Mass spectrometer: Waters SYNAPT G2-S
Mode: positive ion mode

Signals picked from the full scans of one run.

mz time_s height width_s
373.219 592 3.9e2 76
305.156 592 3.8e2 51
284.822 592 3.2e2 76
218.920 592 2.9e2 60
489.192 592 2.6e2 100
608.784 592 2.3e2 25
388.852 592 2.2e2 40
130.160 592 1.8e2 32
786.816 592 1.7e2 16
501.375 595 1.3e3 12
421.146 595 4.9e2 81
104.071 595 4.2e2 73
153.065 595 3.4e2 72
178.098 595 3.0e2 40
430.242 595 2.4e2 28
143.959 595 2.0e2 40
167.082 600 5.8e2 16
258.279 600 5.3e2 238
472.812 600 3.5e2 41
293.171 600 3.4e2 44
232.170 600 2.4e2 45
352.815 600 1.9e2 36
174.128 603 1.1e3 235
187.095 603 7.1e2 56
405.172 603 6.3e2 97
377.209 603 5.2e2 48
436.856 603 4.9e2 56
343.172 603 4.5e2 59
136.022 603 4.4e2 135
350.269 603 3.6e2 63
422.883 603 2.1e2 40
284.295 608 1.9e3 15
182.058 608 1.1e3 99
271.151 608 9.2e2 195
215.088 608 7.1e2 51
420.884 608 5.2e2 89
285.130 608 4.5e2 128
151.098 608 4.1e2 108
251.126 608 3.4e2 120
120.081 608 3.3e2 44
705.131 608 2.4e2 56
245.099 611 1.1e3 115
377.120 611 5.1e2 231
462.857 611 5.1e2 41
153.113 611 4.9e2 68
352.809 611 3.5e2 79
634.872 611 3.1e2 40
359.203 611 2.9e2 84
178.135 611 2.9e2 84
383.313 615 2.8e3 15
495.337 615 1.3e3 20
471.362 615 1.2e3 25
427.336 615 1.0e3 15
339.287 615 9.2e2 28
221.114 615 3.1e2 91
382.316 615 3.0e2 136
152.082 615 2.9e2 96
175.123 615 2.8e2 52
368.427 615 2.7e2 28
126.078 615 2.6e2 61
274.096 615 1.9e2 56
665.300 615 1.6e2 28
317.120 620 1.6e3 251
207.110 620 7.0e2 140
233.077 620 6.2e2 96
151.123 620 4.4e2 140
277.104 620 3.6e2 72
204.125 620 3.0e2 69
184.111 620 2.9e2 72
787.586 620 2.8e2 35
172.152 620 2.6e2 48
389.252 620 2.6e2 56
231.123 623 4.9e2 36
329.195 623 3.8e2 52
358.366 623 2.5e2 24
361.146 628 1.2e3 168
367.152 628 1.0e3 16
158.097 628 9.3e2 92
162.103 628 7.4e2 240
282.219 628 5.0e2 35
133.076 628 3.0e2 81
192.113 628 2.9e2 115
267.097 628 2.6e2 49
488.873 628 2.2e2 84
111.067 628 2.1e2 33
301.162 631 7.8e2 235
226.158 631 5.1e2 153
181.109 631 2.6e2 59
232.169 631 1.7e2 20
771.605 631 1.6e2 28
149.024 636 5.2e2 48
137.071 636 4.5e2 24
666.823 636 4.1e2 151
166.110 636 3.3e2 111
249.048 636 3.0e2 36
190.098 636 3.0e2 67
401.140 636 2.3e2 64
261.145 636 2.2e2 24
243.083 636 2.1e2 39
498.900 639 4.2e2 179
708.807 639 3.6e2 147
229.104 639 3.5e2 100
303.103 639 3.4e2 79
761.566 639 3.3e2 48
151.086 639 3.3e2 167
227.125 639 3.2e2 72
318.123 639 3.2e2 79
329.231 639 3.1e2 80
199.094 639 2.7e2 23
438.854 639 2.5e2 44
245.115 639 2.3e2 72
126.088 639 2.2e2 52
207.123 639 1.8e2 44
553.379 643 1.9e3 16
124.076 643 5.0e2 23
255.120 643 4.9e2 119
347.131 643 3.1e2 79
172.112 643 3.0e2 62
128.954 643 2.7e2 79
163.123 643 2.7e2 142
272.152 643 2.7e2 28
317.135 643 2.2e2 35
377.175 643 2.1e2 33
141.984 643 1.9e2 71
138.103 648 9.6e2 236
332.330 648 9.4e2 97
191.130 648 4.0e2 192
157.085 648 3.0e2 36
572.833 648 2.8e2 36
192.138 648 2.6e2 92
435.165 648 2.6e2 44
164.108 648 2.5e2 56
621.270 648 2.4e2 36
684.204 648 2.3e2 56
262.182 648 2.0e2 39
182.129 648 2.0e2 49
130.065 651 5.0e2 187
149.108 651 4.3e2 172
250.177 651 3.5e2 56
175.098 651 2.9e2 100
162.113 651 2.9e2 171
369.297 651 2.3e2 72
831.683 651 1.8e2 36
125.108 656 1.5e3 240
375.214 656 1.2e3 240
734.810 656 4.7e2 84
188.120 656 3.8e2 48
167.118 656 3.6e2 171
354.895 656 3.2e2 75
190.109 656 2.8e2 59
205.108 656 2.2e2 36
132.103 656 1.8e2 39
726.781 656 1.7e2 23
357.147 659 1.0e3 33
582.402 659 1.0e3 20
111.092 659 9.0e2 191
125.091 659 8.3e2 200
579.924 659 7.2e2 15
373.121 659 4.2e2 51
478.832 659 3.8e2 31
724.777 659 2.9e2 44
209.140 659 2.8e2 56
448.884 659 1.8e2 69
441.297 664 2.1e3 20
271.187 664 8.7e2 99
333.150 664 3.6e2 95
179.127 664 3.4e2 44
203.129 664 3.3e2 52
385.292 664 2.8e2 36
180.102 664 2.8e2 31
260.898 664 2.5e2 56
181.095 664 2.4e2 56
818.766 664 2.2e2 51
792.762 664 2.1e2 23
692.833 664 1.8e2 52
231.137 664 1.8e2 39
457.270 667 2.0e3 23
566.885 667 4.8e2 135
702.860 667 4.2e2 39
201.110 667 4.1e2 36
168.113 667 4.0e2 64
259.153 667 3.7e2 31
286.950 667 2.8e2 75
396.872 667 2.3e2 47
273.094 671 1.4e3 240
261.131 671 1.0e3 243
315.177 671 8.5e2 246
178.134 671 4.3e2 108
150.091 671 3.3e2 202
152.107 671 2.8e2 147
682.798 671 2.7e2 44
642.817 671 2.6e2 36
172.152 671 1.8e2 20
215.125 675 3.2e3 251
333.096 675 7.6e2 83
355.153 675 5.0e2 20
127.087 675 4.0e2 67
802.796 675 3.1e2 162
207.123 675 2.7e2 15
221.163 675 2.6e2 111
410.853 675 2.6e2 28
271.114 675 1.8e2 56
126.067 675 1.7e2 28
608.945 679 8.8e2 24
462.861 679 7.7e2 167
582.861 679 5.6e2 68
598.835 679 5.2e2 24
750.785 679 3.3e2 79
191.117 679 2.9e2 39
624.844 679 2.2e2 87
329.191 679 1.9e2 43
509.322 683 1.9e3 33
332.332 683 7.7e2 134
489.196 683 2.0e2 21
249.110 683 1.9e2 44
243.085 683 1.6e2 28
566.890 687 6.3e2 33
277.104 687 3.2e2 134
124.923 687 2.2e2 103
180.066 687 2.0e2 39
279.094 692 8.9e2 24
718.840 692 4.8e2 52
154.098 692 2.9e2 184
122.072 692 2.7e2 36
546.823 692 2.6e2 80
220.144 692 2.4e2 28
221.076 692 2.1e2 24
551.630 692 1.9e2 28
354.285 695 8.0e2 159
637.966 695 6.9e2 20
165.102 695 4.0e2 231
259.115 695 3.8e2 203
190.109 695 3.4e2 100
786.825 695 3.1e2 131
156.080 695 2.7e2 60
284.332 695 2.6e2 103
207.123 695 2.6e2 83
268.851 695 2.3e2 47
457.349 695 1.7e2 39
438.854 698 3.4e2 28
359.203 698 3.0e2 80
141.067 698 2.8e2 123
400.217 698 2.7e2 108
260.896 698 2.6e2 88
179.128 698 2.6e2 31
435.166 698 2.2e2 39
179.064 703 1.1e3 256
185.115 703 6.1e2 23
420.882 703 5.0e2 72
514.873 703 4.8e2 103
366.137 703 4.0e2 111
352.102 703 3.3e2 47
399.249 703 2.4e2 36
130.160 703 2.4e2 75
126.078 703 2.3e2 51
325.271 703 2.1e2 56
246.207 703 1.8e2 28
180.080 703 1.7e2 24
164.118 707 6.0e2 71
152.118 707 5.5e2 127
469.326 707 5.4e2 21
153.102 707 5.2e2 108
175.133 707 4.3e2 147
139.098 707 4.2e2 171
305.157 707 4.2e2 59
485.301 707 4.1e2 23
239.089 707 4.1e2 59
189.052 707 3.8e2 47
289.068 707 3.6e2 59
187.097 707 3.4e2 28
161.107 707 3.3e2 191
229.105 707 3.2e2 75
259.914 707 2.8e2 39
682.798 707 2.7e2 44
153.066 707 2.2e2 33
533.220 707 2.2e2 33
329.208 707 1.6e2 24
313.235 711 3.5e2 79
155.155 711 2.7e2 96
293.172 711 2.5e2 72
530.853 711 2.4e2 33
165.048 711 2.4e2 198
631.111 715 2.9e3 12
137.108 715 1.0e3 219
633.108 715 7.1e2 15
177.113 715 5.1e2 88
669.966 715 4.1e2 28
191.117 715 3.4e2 16
160.087 715 2.8e2 47
303.106 715 2.7e2 116
588.807 715 2.6e2 91
175.086 715 2.1e2 68
684.201 719 3.2e3 20
705.130 719 2.0e3 20
666.983 719 5.0e2 15
817.661 719 3.5e2 56
724.782 719 3.3e2 20
190.134 719 2.9e2 175
614.814 719 2.9e2 107
181.109 719 2.5e2 83
845.697 719 2.0e2 47
289.125 723 5.8e2 56
180.113 723 4.2e2 212
139.087 723 4.2e2 80
656.793 723 3.5e2 75
734.806 723 2.6e2 24
261.146 723 1.8e2 44
109.076 726 8.7e2 128
215.089 726 7.6e2 111
333.094 726 5.6e2 111
582.865 726 4.7e2 39
373.224 726 2.8e2 28
488.871 726 1.8e2 59
483.179 731 8.6e2 20
304.299 731 4.1e2 67
233.082 731 2.9e2 56
356.190 731 2.9e2 111
221.140 731 2.1e2 80
499.152 731 2.1e2 16
245.116 731 1.9e2 24
467.205 734 1.2e3 20
136.023 734 4.0e2 28
178.097 734 3.8e2 41
329.192 734 3.7e2 51
452.835 734 2.9e2 24
216.837 734 2.8e2 59
292.072 734 2.7e2 95
166.119 734 2.4e2 44
126.066 734 1.5e2 39
123.092 739 1.3e3 235
136.087 739 5.8e2 255
343.172 742 3.8e2 31
696.009 742 3.5e2 23
377.210 742 3.0e2 43
353.208 742 2.5e2 44
354.894 742 2.3e2 36
175.124 742 1.7e2 24
663.451 747 1.5e3 12
405.173 747 5.0e2 70
152.082 747 3.4e2 111
174.103 747 3.2e2 167
273.132 747 3.0e2 39
297.243 747 2.9e2 24
792.765 747 2.8e2 44
134.097 747 2.7e2 134
376.216 747 2.6e2 79
218.140 747 1.8e2 43
701.409 751 3.4e3 12
685.434 751 3.2e3 20
192.139 751 3.0e2 44
252.876 751 2.8e2 47
166.134 751 2.2e2 56
289.161 751 2.1e2 36
273.167 754 2.7e3 243
331.208 754 6.5e2 251
218.108 754 6.5e2 111
387.137 754 4.8e2 52
151.098 754 3.8e2 100
167.081 754 3.4e2 59
162.113 754 3.4e2 39
360.364 754 2.6e2 32
672.768 754 1.8e2 47
177.102 754 1.5e2 28
286.312 754 1.4e2 32
779.148 759 9.2e2 20
371.162 759 8.9e2 36
174.083 759 5.9e2 51
758.221 759 5.7e2 28
164.107 759 3.2e2 64
172.113 759 3.1e2 43
329.156 759 2.0e2 47
357.240 759 1.9e2 23
761.223 759 1.7e2 23
196.144 759 1.6e2 24
110.072 762 7.9e2 175
236.171 762 4.1e2 32
444.243 762 3.0e2 67
141.984 762 2.1e2 28
339.159 767 7.1e2 28
459.178 767 3.7e2 21
147.092 767 3.6e2 111
114.092 767 2.6e2 100
192.125 767 1.8e2 41
111.067 767 1.5e2 23
122.097 770 1.4e3 226
148.112 770 3.8e2 159
280.096 770 2.8e2 43
371.105 770 2.1e2 20
200.119 770 1.3e2 20
316.179 775 1.8e2 44
258.277 778 3.8e2 36
150.103 782 6.8e2 115
139.099 782 4.2e2 36
180.112 782 2.5e2 23
377.179 782 2.5e2 28
192.175 782 2.2e2 60
176.118 786 5.6e2 124
449.197 786 3.5e2 56
178.097 786 3.1e2 44
156.081 786 2.0e2 51
